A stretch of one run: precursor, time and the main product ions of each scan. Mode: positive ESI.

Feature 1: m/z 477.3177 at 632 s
116.0528=11
135.0011=11
152.9305=15
156.0945=13
158.9645=15
173.0815=17
223.1438=14
223.9621=14
235.2061=12
243.0071=13
251.9388=18
270.9781=13
304.9814=16
344.9834=13
367.2059=13
389.1046=13
395.1974=15
423.8031=12
433.2537=14
475.3122=13
475.3866=11
477.3170=100

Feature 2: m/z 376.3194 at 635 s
145.9991=13
172.9575=14
215.1308=11
216.1712=10
218.9806=11
227.0733=13
264.9628=10
280.9074=13
285.0923=11
309.2242=15
310.2079=12
311.0869=13
311.1641=19
312.9113=11
314.0671=10
317.2175=11
320.9859=11
333.1217=11
335.1771=21
357.2219=11
374.2527=12
376.3177=100

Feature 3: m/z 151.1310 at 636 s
120.0809=16
122.0980=4
134.0962=30
135.1049=100
136.1071=10
151.1310=29

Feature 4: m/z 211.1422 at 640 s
118.0920=41
131.0851=44
133.9834=38
137.9609=29
138.1316=46
146.9940=47
151.1001=33
152.0753=41
154.0747=31
179.1097=41
180.0672=49
187.1185=56
188.1317=100
189.1375=50
197.1283=47
197.2345=53
198.1300=53
199.0948=47
199.1211=64
200.1253=46
206.1386=57
208.1478=51

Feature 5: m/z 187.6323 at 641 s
97.9899=68
116.9507=79
134.0963=55
136.9622=71
142.0962=77
148.1022=100
149.1226=74
150.9998=62
153.0659=71
170.0178=86
172.0923=95
175.1341=50
176.9985=70
184.0710=65

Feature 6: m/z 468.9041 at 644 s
238.2507=3
282.2801=14
283.2767=4
300.2893=8
308.2252=14
312.2197=5
319.2640=37
319.7644=20
322.2694=3
324.2235=3
326.2368=19
327.2381=6
328.2707=13
328.7674=3
338.2368=28
339.2396=9
344.2471=8
345.2501=4
356.2474=24
357.2505=6
374.2617=3
468.9041=100

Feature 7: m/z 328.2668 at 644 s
142.0132=51
171.9200=42
202.1872=42
210.2318=44
262.0811=44
267.2777=64
282.2768=51
285.2874=44
286.3096=65
287.3093=82
294.1855=50
301.2153=34
304.0230=42
306.7078=54
310.3118=36
311.2977=68
317.7531=80
319.7749=75
320.2698=47
326.2186=100
326.3531=42
326.3846=44

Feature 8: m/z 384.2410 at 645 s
122.0302=14
185.0768=16
245.1681=16
262.2423=14
271.2455=15
277.1808=17
297.2116=17
308.2325=21
313.1967=19
314.2462=26
322.2741=23
323.2783=15
326.2373=35
332.2626=27
338.2365=49
342.2094=15
344.2477=47
356.2467=36
362.2611=52
382.2809=36
382.3857=14
384.2403=100

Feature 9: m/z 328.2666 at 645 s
93.0692=50
131.1011=58
153.1275=72
169.0901=65
217.0178=63
217.0999=48
243.0692=65
244.7227=65
246.9163=59
267.2647=67
271.1669=60
282.2768=49
285.1866=63
285.2672=59
286.2983=64
289.2610=56
301.9687=46
308.1769=60
320.2751=52
320.7829=55
326.2220=100
326.2992=58

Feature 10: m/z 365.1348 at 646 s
133.0130=9
133.0658=10
190.1689=10
208.9755=10
252.1538=9
267.1118=8
307.1995=8
309.2014=8
314.0955=11
319.2641=9
319.3871=9
322.2716=100
323.2015=13
323.2732=31
324.8198=12
325.2170=25
327.2297=38
328.2730=22
361.2581=8
362.2499=9
363.1899=9
365.1364=15

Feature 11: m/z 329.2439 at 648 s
100.0179=10
146.0786=8
160.9228=9
172.9000=11
196.0959=9
215.1777=8
217.1938=7
231.0706=9
268.2386=8
271.2588=8
283.1135=10
284.8541=8
286.3074=16
287.3086=11
294.0841=7
296.2244=10
297.1191=9
311.2933=8
327.1915=10
327.2298=65
327.3355=7
329.2437=100

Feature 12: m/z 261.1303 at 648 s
97.9882=6
98.9777=11
135.0011=7
151.0341=7
152.9675=5
157.0933=5
191.0950=7
203.9911=7
216.1188=3
217.1264=6
217.1498=6
238.9324=8
259.2505=3
259.2825=5
261.1307=100

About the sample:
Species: Streptococcus pneumoniae
MS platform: maXis
Material: biofilm extract
Project: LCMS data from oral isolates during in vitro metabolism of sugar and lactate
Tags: oral bacteria
